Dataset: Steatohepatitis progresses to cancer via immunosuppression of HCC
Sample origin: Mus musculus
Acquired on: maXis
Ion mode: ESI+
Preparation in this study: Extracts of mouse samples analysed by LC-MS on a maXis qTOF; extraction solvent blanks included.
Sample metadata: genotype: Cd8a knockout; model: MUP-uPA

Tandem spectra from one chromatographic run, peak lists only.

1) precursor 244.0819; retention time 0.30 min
83.062 : 3 | 86.094 : 2 | 112.051 : 75 | 113.055 : 3 | 127.051 : 6 | 129.062 : 3 | 133.048 : 3 | 144.068 : 3 | 193.140 : 3 | 200.130 : 4 | 227.103 : 3 | 228.126 : 3 | 229.116 : 3 | 244.082 : 100

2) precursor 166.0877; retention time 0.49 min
84.959 : 32 | 102.968 : 7 | 105.031 : 7 | 120.081 : 100 | 121.081 : 7 | 122.097 : 6 | 125.955 : 11 | 125.986 : 27 | 137.055 : 6 | 139.988 : 6 | 143.998 : 10 | 145.016 : 6 | 150.054 : 11 | 166.089 : 66

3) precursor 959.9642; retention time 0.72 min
380.974 : 12 | 559.048 : 12 | 625.234 : 9 | 648.157 : 11 | 713.947 : 10 | 719.910 : 10 | 730.590 : 12 | 740.047 : 9 | 758.079 : 9 | 760.508 : 10 | 932.869 : 10 | 952.964 : 10 | 958.004 : 18 | 959.975 : 100

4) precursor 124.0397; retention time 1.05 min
84.959 : 10 | 124.039 : 100

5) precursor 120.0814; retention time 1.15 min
84.955 : 14 | 120.081 : 100

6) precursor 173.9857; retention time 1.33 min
84.959 : 24 | 99.045 : 10 | 115.039 : 49 | 128.987 : 13 | 129.993 : 13 | 131.955 : 11 | 146.999 : 11 | 150.014 : 14 | 150.971 : 34 | 151.022 : 11 | 155.071 : 12 | 156.981 : 13 | 167.971 : 11 | 173.984 : 100

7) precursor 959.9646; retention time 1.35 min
115.041 : 12 | 135.003 : 8 | 191.966 : 8 | 255.917 : 9 | 431.088 : 8 | 486.893 : 10 | 614.739 : 10 | 677.447 : 8 | 739.614 : 10 | 756.910 : 8 | 840.980 : 10 | 957.939 : 9 | 958.009 : 19 | 959.971 : 100

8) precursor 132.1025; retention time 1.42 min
86.096 : 60 | 132.103 : 100

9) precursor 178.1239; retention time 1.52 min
119.054 : 8 | 130.070 : 6 | 148.997 : 7 | 149.013 : 8 | 152.070 : 6 | 156.949 : 5 | 167.027 : 6 | 172.940 : 8 | 178.125 : 100

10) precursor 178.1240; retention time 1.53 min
91.057 : 11 | 112.030 : 9 | 116.988 : 9 | 117.940 : 7 | 118.991 : 6 | 119.049 : 29 | 130.052 : 7 | 131.008 : 6 | 132.005 : 6 | 148.972 : 5 | 149.001 : 8 | 158.952 : 5 | 167.026 : 13 | 178.125 : 100

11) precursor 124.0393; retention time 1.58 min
123.053 : 11 | 124.015 : 4 | 124.041 : 100

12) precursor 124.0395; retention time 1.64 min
84.951 : 7 | 100.034 : 5 | 102.968 : 5 | 107.065 : 5 | 124.037 : 100

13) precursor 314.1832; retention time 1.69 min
84.084 : 14 | 112.031 : 9 | 142.099 : 10 | 199.106 : 9 | 241.227 : 10 | 255.135 : 21 | 259.026 : 9 | 259.123 : 12 | 266.256 : 13 | 270.110 : 14 | 285.285 : 11 | 312.115 : 11 | 312.192 : 9 | 314.185 : 100

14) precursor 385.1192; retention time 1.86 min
110.068 : 13 | 112.052 : 52 | 144.065 : 19 | 149.013 : 16 | 168.125 : 16 | 190.062 : 100 | 191.072 : 37 | 258.130 : 14 | 269.028 : 16 | 313.226 : 16 | 367.104 : 16 | 371.177 : 13 | 378.161 : 21 | 383.220 : 17

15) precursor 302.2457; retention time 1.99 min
86.095 : 15 | 89.061 : 12 | 128.086 : 10 | 133.134 : 15 | 169.056 : 16 | 189.126 : 17 | 190.119 : 10 | 198.102 : 17 | 237.036 : 10 | 244.103 : 10 | 254.893 : 10 | 260.976 : 10 | 264.060 : 10 | 302.246 : 100

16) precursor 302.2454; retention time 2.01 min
86.042 : 12 | 86.094 : 9 | 116.070 : 11 | 116.107 : 17 | 133.134 : 13 | 134.137 : 17 | 142.125 : 16 | 155.075 : 10 | 165.961 : 9 | 217.087 : 9 | 227.177 : 17 | 284.237 : 12 | 300.168 : 13 | 302.248 : 100

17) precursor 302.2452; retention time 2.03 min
98.090 : 7 | 116.072 : 13 | 116.110 : 11 | 133.130 : 10 | 165.104 : 16 | 199.181 : 14 | 208.935 : 8 | 216.119 : 8 | 239.143 : 7 | 264.093 : 8 | 277.041 : 8 | 300.109 : 8 | 300.140 : 9 | 302.245 : 100

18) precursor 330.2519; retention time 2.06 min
86.097 : 10 | 87.013 : 10 | 102.093 : 12 | 116.070 : 12 | 142.121 : 19 | 144.114 : 14 | 145.119 : 9 | 187.143 : 14 | 217.124 : 10 | 284.168 : 12 | 311.256 : 12 | 311.292 : 12 | 328.219 : 14 | 330.252 : 100

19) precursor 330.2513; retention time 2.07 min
86.095 : 10 | 115.088 : 11 | 116.070 : 11 | 157.081 : 9 | 170.118 : 11 | 179.056 : 9 | 215.140 : 8 | 221.025 : 9 | 229.085 : 8 | 265.260 : 11 | 266.253 : 9 | 283.094 : 8 | 328.220 : 9 | 330.250 : 100

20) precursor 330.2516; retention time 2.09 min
86.092 : 4 | 102.092 : 4 | 116.068 : 6 | 142.127 : 12 | 144.116 : 15 | 161.142 : 4 | 170.112 : 6 | 180.149 : 3 | 188.033 : 5 | 215.140 : 10 | 284.096 : 3 | 312.186 : 3 | 328.140 : 5 | 330.250 : 100

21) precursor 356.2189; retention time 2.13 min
110.070 : 18 | 116.072 : 13 | 132.103 : 9 | 237.086 : 11 | 242.154 : 12 | 269.124 : 10 | 296.064 : 13 | 338.224 : 15 | 339.693 : 13 | 340.147 : 13 | 340.190 : 15 | 345.199 : 10 | 348.164 : 9 | 356.223 : 100

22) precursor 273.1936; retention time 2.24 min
86.094 : 4 | 152.083 : 5 | 159.073 : 4 | 160.110 : 23 | 168.138 : 7 | 169.144 : 9 | 213.163 : 5 | 214.092 : 5 | 214.147 : 29 | 215.150 : 6 | 224.093 : 6 | 236.121 : 5 | 256.151 : 5 | 273.196 : 100

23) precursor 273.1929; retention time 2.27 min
86.094 : 4 | 158.085 : 4 | 160.106 : 8 | 161.107 : 8 | 167.109 : 4 | 168.141 : 9 | 168.162 : 5 | 180.039 : 5 | 213.164 : 9 | 214.147 : 25 | 229.001 : 5 | 240.124 : 5 | 255.166 : 10 | 273.195 : 100

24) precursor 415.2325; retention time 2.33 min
116.067 : 18 | 127.125 : 10 | 169.081 : 10 | 199.111 : 15 | 216.121 : 13 | 306.883 : 12 | 311.191 : 11 | 316.150 : 13 | 339.223 : 16 | 355.122 : 11 | 395.196 : 14 | 413.187 : 14 | 413.245 : 12 | 415.232 : 100

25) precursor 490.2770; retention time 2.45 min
169.106 : 9 | 196.099 : 13 | 226.116 : 9 | 244.125 : 12 | 275.008 : 10 | 283.162 : 10 | 311.196 : 15 | 336.040 : 8 | 393.170 : 9 | 408.250 : 8 | 474.194 : 10 | 488.177 : 11 | 488.253 : 16 | 490.277 : 100

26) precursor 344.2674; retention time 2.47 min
86.094 : 3 | 102.092 : 5 | 116.071 : 7 | 119.121 : 3 | 130.068 : 2 | 144.114 : 13 | 145.053 : 2 | 156.143 : 6 | 184.135 : 3 | 202.109 : 3 | 227.176 : 3 | 243.152 : 3 | 320.152 : 2 | 344.266 : 100

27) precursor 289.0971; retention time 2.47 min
106.047 : 6 | 120.080 : 6 | 124.008 : 6 | 130.047 : 7 | 136.076 : 7 | 145.067 : 5 | 195.054 : 6 | 202.103 : 12 | 243.153 : 6 | 249.065 : 7 | 254.082 : 6 | 265.042 : 7 | 269.155 : 8 | 289.098 : 100

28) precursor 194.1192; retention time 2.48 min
85.067 : 7 | 116.964 : 11 | 117.006 : 8 | 120.082 : 23 | 121.037 : 11 | 126.025 : 9 | 131.005 : 7 | 134.085 : 8 | 135.046 : 32 | 152.953 : 7 | 160.066 : 8 | 165.038 : 10 | 192.124 : 14 | 194.121 : 100

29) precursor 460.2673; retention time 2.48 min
86.094 : 28 | 116.070 : 42 | 167.117 : 20 | 178.088 : 47 | 196.101 : 53 | 214.116 : 23 | 217.125 : 21 | 231.100 : 29 | 327.187 : 21 | 345.193 : 21 | 354.143 : 20 | 367.140 : 23 | 458.243 : 27 | 460.267 : 100

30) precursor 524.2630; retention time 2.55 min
208.098 : 7 | 226.107 : 5 | 244.122 : 10 | 247.144 : 6 | 325.162 : 6 | 343.166 : 7 | 345.184 : 11 | 346.185 : 6 | 409.187 : 6 | 471.240 : 6 | 506.242 : 6 | 507.496 : 6 | 522.260 : 6 | 524.262 : 100

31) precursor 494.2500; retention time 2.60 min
116.069 : 7 | 178.087 : 24 | 196.096 : 9 | 214.110 : 22 | 214.141 : 5 | 247.149 : 6 | 263.140 : 8 | 297.160 : 12 | 325.154 : 6 | 355.031 : 7 | 379.193 : 8 | 456.044 : 6 | 478.234 : 5 | 494.249 : 100

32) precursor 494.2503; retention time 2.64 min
178.089 : 15 | 196.099 : 6 | 213.127 : 5 | 214.106 : 9 | 215.112 : 6 | 297.161 : 6 | 325.157 : 8 | 361.182 : 5 | 379.190 : 15 | 440.222 : 7 | 476.244 : 6 | 491.290 : 5 | 492.271 : 5 | 494.250 : 100

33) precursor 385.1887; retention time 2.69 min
123.055 : 27 | 127.087 : 21 | 146.064 : 8 | 155.085 : 21 | 240.172 : 11 | 241.098 : 9 | 263.135 : 11 | 268.168 : 23 | 278.102 : 8 | 307.149 : 9 | 310.215 : 9 | 383.198 : 8 | 383.236 : 12 | 385.189 : 100

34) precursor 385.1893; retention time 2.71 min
123.055 : 29 | 155.082 : 27 | 217.159 : 13 | 252.122 : 14 | 263.138 : 27 | 268.166 : 37 | 272.101 : 15 | 309.179 : 19 | 343.121 : 14 | 343.177 : 12 | 347.160 : 13 | 368.195 : 13 | 383.217 : 28 | 385.188 : 100

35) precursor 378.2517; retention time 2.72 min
116.072 : 21 | 140.105 : 14 | 144.113 : 32 | 167.129 : 15 | 206.086 : 14 | 244.134 : 18 | 261.165 : 28 | 262.156 : 13 | 263.136 : 19 | 313.207 : 15 | 339.217 : 12 | 376.183 : 37 | 376.223 : 44 | 378.251 : 100

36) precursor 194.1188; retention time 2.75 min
114.953 : 9 | 135.046 : 27 | 141.020 : 9 | 146.978 : 9 | 147.022 : 5 | 151.937 : 10 | 171.015 : 11 | 194.120 : 100

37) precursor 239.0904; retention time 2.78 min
84.075 : 5 | 95.046 : 5 | 130.999 : 4 | 132.085 : 4 | 133.109 : 6 | 149.013 : 5 | 177.112 : 4 | 177.994 : 5 | 185.132 : 4 | 192.093 : 5 | 195.046 : 5 | 205.016 : 3 | 216.158 : 4 | 239.089 : 100

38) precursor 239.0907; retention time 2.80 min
93.069 : 11 | 96.091 : 13 | 115.086 : 12 | 116.072 : 9 | 172.056 : 12 | 173.984 : 12 | 177.096 : 9 | 186.053 : 9 | 186.983 : 14 | 210.112 : 11 | 211.036 : 9 | 218.157 : 11 | 221.160 : 10 | 239.090 : 100

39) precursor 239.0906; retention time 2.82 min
84.081 : 6 | 87.046 : 8 | 107.988 : 6 | 134.998 : 8 | 137.129 : 4 | 158.012 : 11 | 161.138 : 7 | 194.122 : 6 | 196.911 : 10 | 217.108 : 13 | 221.160 : 14 | 225.126 : 7 | 239.092 : 100

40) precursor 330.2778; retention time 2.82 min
98.092 : 17 | 116.072 : 100 | 121.100 : 21 | 133.137 : 25 | 149.011 : 13 | 186.111 : 18 | 198.142 : 13 | 215.143 : 14 | 229.154 : 51 | 230.160 : 25 | 247.240 : 12 | 311.302 : 16 | 328.222 : 56 | 330.277 : 65

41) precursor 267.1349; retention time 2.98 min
78.970 : 19 | 135.047 : 15 | 162.031 : 14 | 173.100 : 15 | 177.009 : 16 | 195.112 : 17 | 223.054 : 17 | 228.101 : 16 | 229.055 : 15 | 233.024 : 17 | 238.029 : 13 | 239.142 : 100 | 265.067 : 14 | 267.133 : 42

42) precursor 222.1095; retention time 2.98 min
87.043 : 8 | 110.069 : 8 | 163.073 : 8 | 180.064 : 10 | 182.091 : 14 | 193.021 : 5 | 205.044 : 10 | 207.188 : 10 | 222.113 : 100

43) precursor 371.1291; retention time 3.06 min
136.077 : 12 | 147.068 : 9 | 148.074 : 36 | 157.098 : 10 | 166.088 : 100 | 167.093 : 26 | 195.145 : 11 | 212.099 : 11 | 215.138 : 10 | 273.161 : 21 | 279.138 : 9 | 291.168 : 56 | 292.175 : 16 | 305.097 : 9

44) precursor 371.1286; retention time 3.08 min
128.107 : 21 | 148.080 : 20 | 166.088 : 100 | 177.117 : 13 | 198.119 : 15 | 209.217 : 11 | 219.031 : 11 | 231.159 : 10 | 237.154 : 12 | 269.116 : 12 | 291.172 : 43 | 292.175 : 35 | 362.678 : 11 | 369.159 : 12

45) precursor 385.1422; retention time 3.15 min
120.080 : 10 | 124.078 : 17 | 134.096 : 5 | 164.104 : 5 | 180.103 : 100 | 181.105 : 15 | 213.128 : 4 | 251.722 : 5 | 265.109 : 4 | 273.132 : 5 | 283.087 : 6 | 303.170 : 86 | 304.176 : 15 | 383.204 : 10

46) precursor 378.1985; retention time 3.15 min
122.025 : 11 | 126.032 : 10 | 234.159 : 10 | 245.167 : 11 | 248.053 : 9 | 263.153 : 9 | 281.147 : 22 | 321.121 : 9 | 322.190 : 12 | 355.189 : 12 | 363.182 : 14 | 376.180 : 22 | 376.236 : 13 | 378.204 : 100

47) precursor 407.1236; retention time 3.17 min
120.090 : 13 | 145.108 : 10 | 183.148 : 12 | 202.083 : 53 | 280.131 : 11 | 314.181 : 11 | 325.155 : 100 | 326.154 : 25 | 327.216 : 11 | 339.229 : 17 | 349.178 : 11 | 405.171 : 14 | 405.214 : 15 | 405.232 : 12

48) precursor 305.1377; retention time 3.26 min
79.051 : 13 | 120.082 : 16 | 124.077 : 47 | 127.057 : 14 | 131.002 : 13 | 180.103 : 93 | 227.204 : 13 | 232.836 : 13 | 250.169 : 13 | 260.108 : 15 | 287.175 : 15 | 303.121 : 13 | 303.169 : 17 | 305.139 : 100

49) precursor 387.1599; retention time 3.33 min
96.053 : 4 | 120.080 : 5 | 124.077 : 5 | 130.091 : 4 | 138.090 : 7 | 180.103 : 100 | 181.106 : 12 | 245.132 : 6 | 303.173 : 43 | 304.177 : 5 | 305.188 : 18 | 306.181 : 4 | 360.184 : 4 | 385.167 : 6

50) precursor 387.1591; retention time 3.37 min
83.089 : 10 | 134.096 : 16 | 180.100 : 100 | 181.108 : 14 | 221.146 : 10 | 231.144 : 10 | 261.157 : 9 | 273.124 : 22 | 303.169 : 9 | 305.188 : 23 | 306.181 : 10 | 317.119 : 10 | 331.118 : 13 | 385.238 : 10

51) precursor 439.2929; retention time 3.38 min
116.071 : 43 | 183.151 : 27 | 200.129 : 39 | 211.146 : 50 | 215.138 : 34 | 228.125 : 47 | 228.181 : 13 | 229.155 : 28 | 280.166 : 13 | 324.228 : 76 | 327.193 : 37 | 328.206 : 14 | 437.240 : 23 | 439.297 : 100

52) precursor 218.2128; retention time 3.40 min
106.089 : 7 | 109.099 : 8 | 131.002 : 6 | 159.017 : 12 | 162.104 : 7 | 179.146 : 5 | 191.012 : 6 | 195.013 : 7 | 200.194 : 9 | 201.080 : 7 | 202.998 : 7 | 206.207 : 6 | 213.023 : 7 | 218.214 : 100

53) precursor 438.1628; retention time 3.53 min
175.052 : 16 | 211.145 : 13 | 255.113 : 12 | 269.194 : 13 | 302.146 : 11 | 305.091 : 12 | 336.198 : 14 | 376.182 : 11 | 396.127 : 12 | 400.162 : 9 | 420.159 : 20 | 421.159 : 13 | 436.147 : 11 | 438.163 : 100

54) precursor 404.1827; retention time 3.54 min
193.130 : 13 | 201.086 : 12 | 212.138 : 11 | 229.153 : 12 | 245.130 : 15 | 281.217 : 12 | 307.126 : 18 | 342.185 : 11 | 353.858 : 13 | 385.251 : 14 | 386.168 : 33 | 387.244 : 14 | 402.212 : 13 | 404.178 : 100

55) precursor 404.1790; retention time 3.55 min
204.119 : 14 | 207.101 : 21 | 229.155 : 14 | 230.118 : 25 | 245.127 : 14 | 248.227 : 14 | 261.122 : 26 | 310.107 : 14 | 344.178 : 14 | 386.168 : 16 | 394.222 : 16 | 398.719 : 14 | 402.204 : 14 | 404.182 : 100

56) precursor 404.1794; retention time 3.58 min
116.070 : 38 | 118.079 : 16 | 130.051 : 17 | 174.088 : 14 | 202.121 : 40 | 229.154 : 28 | 264.102 : 16 | 277.158 : 15 | 295.899 : 14 | 357.209 : 20 | 384.196 : 21 | 386.188 : 16 | 398.826 : 16 | 404.184 : 100

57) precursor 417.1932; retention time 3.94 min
175.117 : 14 | 229.161 : 14 | 295.237 : 14 | 305.181 : 18 | 317.202 : 13 | 319.225 : 100 | 321.162 : 13 | 343.113 : 13 | 348.726 : 15 | 354.237 : 28 | 372.230 : 14 | 399.180 : 36 | 415.195 : 15 | 417.193 : 38

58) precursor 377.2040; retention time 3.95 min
158.071 : 14 | 179.145 : 17 | 213.020 : 13 | 257.026 : 13 | 263.893 : 15 | 277.218 : 100 | 281.168 : 16 | 295.220 : 26 | 296.236 : 16 | 317.190 : 14 | 320.850 : 12 | 335.076 : 13 | 353.260 : 16 | 375.158 : 15

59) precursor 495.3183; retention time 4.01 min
126.025 : 6 | 137.055 : 6 | 147.109 : 7 | 174.115 : 7 | 184.045 : 9 | 184.077 : 9 | 213.125 : 100 | 214.122 : 7 | 244.106 : 11 | 312.188 : 14 | 324.227 : 6 | 433.290 : 7 | 478.302 : 15 | 493.257 : 8

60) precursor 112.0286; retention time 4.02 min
82.979 : 14 | 84.016 : 16 | 88.984 : 9 | 89.025 : 5 | 90.949 : 11 | 93.021 : 36 | 99.019 : 25 | 109.028 : 26 | 110.035 : 10 | 112.029 : 100

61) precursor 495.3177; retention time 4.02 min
116.071 : 6 | 121.104 : 5 | 156.138 : 5 | 213.125 : 100 | 214.125 : 10 | 283.208 : 5 | 297.101 : 5 | 313.193 : 7 | 380.229 : 6 | 380.259 : 7 | 415.150 : 5 | 462.281 : 6 | 485.259 : 5 | 493.269 : 10

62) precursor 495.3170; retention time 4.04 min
116.073 : 14 | 126.024 : 7 | 163.112 : 10 | 184.043 : 7 | 197.128 : 7 | 208.949 : 8 | 213.122 : 100 | 214.140 : 9 | 312.189 : 12 | 359.190 : 7 | 417.033 : 6 | 451.171 : 8 | 492.351 : 7 | 493.297 : 7

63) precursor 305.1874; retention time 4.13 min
123.117 : 5 | 158.119 : 5 | 169.122 : 6 | 176.079 : 6 | 180.104 : 100 | 181.106 : 31 | 195.015 : 7 | 197.096 : 9 | 204.055 : 6 | 230.188 : 5 | 232.129 : 9 | 243.130 : 7 | 274.053 : 6 | 305.187 : 10

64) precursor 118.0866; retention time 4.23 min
76.073 : 13 | 118.088 : 100

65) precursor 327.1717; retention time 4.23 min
85.099 : 13 | 95.052 : 13 | 99.026 : 12 | 137.101 : 17 | 137.133 : 13 | 161.138 : 15 | 174.145 : 18 | 248.246 : 17 | 255.177 : 15 | 267.143 : 13 | 294.137 : 14 | 325.201 : 30 | 325.245 : 14 | 327.169 : 100

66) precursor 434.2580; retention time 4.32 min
95.084 : 6 | 119.092 : 7 | 151.077 : 8 | 182.057 : 6 | 236.118 : 7 | 260.137 : 8 | 310.240 : 7 | 316.148 : 10 | 335.208 : 10 | 398.241 : 10 | 416.254 : 22 | 432.249 : 100 | 432.342 : 7 | 434.255 : 8

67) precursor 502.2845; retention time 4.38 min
104.054 : 7 | 144.083 : 16 | 183.151 : 15 | 201.109 : 12 | 229.101 : 20 | 251.183 : 7 | 274.198 : 26 | 342.184 : 13 | 387.253 : 11 | 463.285 : 9 | 466.290 : 7 | 499.237 : 8 | 499.292 : 11 | 502.292 : 100

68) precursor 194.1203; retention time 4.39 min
84.958 : 10 | 107.087 : 9 | 121.068 : 7 | 133.036 : 9 | 133.067 : 7 | 135.051 : 9 | 148.991 : 6 | 164.986 : 8 | 167.021 : 6 | 172.979 : 3 | 177.122 : 3 | 191.125 : 6 | 192.129 : 14 | 194.120 : 100

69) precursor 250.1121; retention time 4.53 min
119.996 : 14 | 126.034 : 9 | 127.112 : 9 | 145.054 : 14 | 182.053 : 43 | 184.046 : 11 | 204.142 : 8 | 219.067 : 10 | 221.180 : 9 | 225.135 : 8 | 231.161 : 10 | 233.146 : 9 | 240.228 : 14 | 250.116 : 100

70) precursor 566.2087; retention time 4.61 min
409.210 : 13 | 410.207 : 6 | 427.220 : 24 | 428.221 : 15 | 445.227 : 47 | 446.231 : 25 | 463.230 : 8 | 525.190 : 22 | 526.184 : 7 | 543.195 : 100 | 544.193 : 27 | 545.195 : 9 | 549.163 : 5 | 563.225 : 13

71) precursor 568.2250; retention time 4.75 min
393.212 : 25 | 394.217 : 8 | 411.223 : 55 | 412.222 : 14 | 429.231 : 33 | 430.235 : 9 | 447.244 : 31 | 465.254 : 9 | 509.191 : 10 | 527.199 : 70 | 528.202 : 19 | 545.210 : 100 | 546.212 : 28 | 547.208 : 9

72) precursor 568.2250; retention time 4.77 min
393.210 : 20 | 411.222 : 48 | 412.227 : 15 | 429.234 : 31 | 430.236 : 7 | 447.242 : 33 | 465.253 : 10 | 491.177 : 8 | 509.189 : 10 | 527.199 : 70 | 528.202 : 17 | 529.203 : 7 | 545.209 : 100 | 546.215 : 24

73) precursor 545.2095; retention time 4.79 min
355.264 : 53 | 373.276 : 30 | 393.208 : 20 | 411.221 : 41 | 429.225 : 23 | 429.301 : 83 | 430.316 : 25 | 445.201 : 17 | 447.247 : 28 | 478.224 : 20 | 498.504 : 18 | 527.205 : 78 | 528.205 : 27 | 545.205 : 100

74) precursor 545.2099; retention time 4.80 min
301.185 : 14 | 355.260 : 63 | 411.220 : 32 | 429.230 : 54 | 429.308 : 66 | 447.244 : 29 | 491.185 : 15 | 507.503 : 20 | 508.026 : 15 | 525.163 : 14 | 527.203 : 44 | 528.191 : 17 | 543.178 : 14 | 545.208 : 100

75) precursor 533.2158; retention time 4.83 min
142.939 : 65 | 247.143 : 8 | 355.265 : 18 | 397.304 : 11 | 414.275 : 8 | 417.235 : 15 | 447.249 : 7 | 465.248 : 9 | 483.261 : 11 | 486.197 : 11 | 493.259 : 10 | 515.202 : 8 | 530.380 : 11 | 533.218 : 100

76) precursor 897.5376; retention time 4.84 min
245.156 : 8 | 313.220 : 7 | 353.252 : 7 | 355.265 : 96 | 356.269 : 25 | 371.259 : 13 | 372.262 : 8 | 373.275 : 100 | 374.278 : 29 | 389.271 : 8 | 391.285 : 13 | 407.278 : 11 | 799.570 : 36 | 800.578 : 26

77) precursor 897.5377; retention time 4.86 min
355.265 : 61 | 356.269 : 17 | 357.269 : 5 | 371.263 : 6 | 373.275 : 100 | 374.279 : 22 | 391.284 : 12 | 407.277 : 11 | 781.568 : 6 | 797.553 : 6 | 799.570 : 36 | 800.573 : 19 | 801.575 : 6 | 897.535 : 9

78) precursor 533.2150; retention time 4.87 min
121.070 : 10 | 142.938 : 48 | 377.242 : 9 | 412.236 : 11 | 413.263 : 9 | 415.319 : 11 | 417.230 : 16 | 435.249 : 23 | 463.245 : 10 | 483.267 : 22 | 511.038 : 10 | 516.197 : 9 | 531.376 : 11 | 533.215 : 100

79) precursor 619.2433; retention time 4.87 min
132.102 : 23 | 199.154 : 14 | 355.266 : 19 | 393.215 : 15 | 411.218 : 31 | 412.232 : 15 | 424.207 : 14 | 429.226 : 57 | 447.244 : 31 | 448.252 : 18 | 509.183 : 25 | 527.198 : 100 | 545.206 : 35 | 619.248 : 79

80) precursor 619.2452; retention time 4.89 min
132.103 : 39 | 254.998 : 12 | 319.201 : 12 | 393.206 : 17 | 411.224 : 40 | 429.238 : 46 | 447.238 : 31 | 509.203 : 21 | 527.198 : 100 | 528.202 : 38 | 545.168 : 13 | 545.212 : 48 | 617.248 : 16 | 619.237 : 52

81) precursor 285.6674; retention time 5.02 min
159.118 : 11 | 169.087 : 13 | 206.116 : 23 | 215.122 : 76 | 224.126 : 99 | 233.132 : 100 | 242.138 : 56 | 251.142 : 28 | 254.146 : 12 | 260.150 : 84 | 263.155 : 26 | 272.155 : 70 | 274.156 : 15 | 283.161 : 23

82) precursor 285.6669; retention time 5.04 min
144.065 : 14 | 145.101 : 17 | 206.113 : 34 | 215.123 : 54 | 224.128 : 100 | 225.132 : 17 | 233.132 : 76 | 242.139 : 51 | 251.142 : 80 | 260.147 : 57 | 263.154 : 39 | 272.159 : 47 | 274.155 : 17 | 283.165 : 18

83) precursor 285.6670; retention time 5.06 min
159.117 : 13 | 187.106 : 13 | 200.115 : 11 | 206.115 : 12 | 215.122 : 46 | 224.127 : 100 | 233.132 : 59 | 242.136 : 49 | 251.144 : 40 | 254.147 : 15 | 260.146 : 33 | 263.155 : 19 | 272.160 : 39 | 274.155 : 21

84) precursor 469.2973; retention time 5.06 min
355.264 : 48 | 410.260 : 65 | 411.221 : 28 | 419.265 : 58 | 419.768 : 20 | 428.271 : 22 | 429.232 : 52 | 446.279 : 52 | 447.243 : 100 | 448.778 : 23 | 457.788 : 69 | 458.288 : 32 | 465.254 : 75 | 466.257 : 20

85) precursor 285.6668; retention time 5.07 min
161.070 : 13 | 161.138 : 14 | 206.117 : 34 | 215.121 : 62 | 224.127 : 100 | 233.133 : 68 | 242.138 : 53 | 245.146 : 20 | 251.142 : 61 | 254.151 : 24 | 260.147 : 72 | 263.152 : 32 | 272.159 : 76 | 274.159 : 27

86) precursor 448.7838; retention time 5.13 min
159.120 : 27 | 355.268 : 62 | 373.276 : 65 | 374.274 : 19 | 401.249 : 30 | 410.257 : 24 | 411.223 : 27 | 419.264 : 45 | 419.768 : 15 | 428.259 : 19 | 428.779 : 23 | 429.232 : 46 | 437.275 : 26 | 447.243 : 100

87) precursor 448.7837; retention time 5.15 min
159.119 : 27 | 175.151 : 30 | 355.265 : 85 | 373.274 : 43 | 392.245 : 26 | 410.260 : 49 | 411.221 : 26 | 418.261 : 22 | 428.271 : 24 | 429.231 : 57 | 437.278 : 27 | 437.774 : 26 | 445.232 : 40 | 447.245 : 100

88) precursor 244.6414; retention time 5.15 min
133.107 : 16 | 157.100 : 24 | 174.084 : 18 | 188.117 : 20 | 189.094 : 17 | 200.103 : 14 | 214.112 : 28 | 215.122 : 15 | 223.117 : 47 | 224.125 : 100 | 232.123 : 50 | 233.129 : 70 | 241.129 : 39 | 242.137 : 83

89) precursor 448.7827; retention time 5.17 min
161.132 : 23 | 353.254 : 59 | 355.264 : 100 | 373.271 : 61 | 391.247 : 28 | 392.250 : 24 | 409.750 : 23 | 418.257 : 29 | 427.259 : 23 | 429.235 : 41 | 437.277 : 69 | 445.223 : 37 | 446.235 : 20 | 447.238 : 55

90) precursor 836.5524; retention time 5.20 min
353.248 : 21 | 355.266 : 32 | 371.255 : 8 | 373.275 : 20 | 389.267 : 20 | 429.261 : 62 | 430.266 : 11 | 431.277 : 100 | 432.276 : 21 | 447.242 : 9 | 465.249 : 10 | 632.410 : 13 | 632.910 : 13 | 836.564 : 16

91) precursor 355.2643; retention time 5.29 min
119.087 : 13 | 123.083 : 11 | 133.100 : 10 | 159.120 : 12 | 161.132 : 13 | 175.147 : 19 | 183.117 : 8 | 185.139 : 12 | 187.146 : 13 | 197.135 : 9 | 213.158 : 9 | 227.180 : 10 | 289.221 : 11 | 355.267 : 100
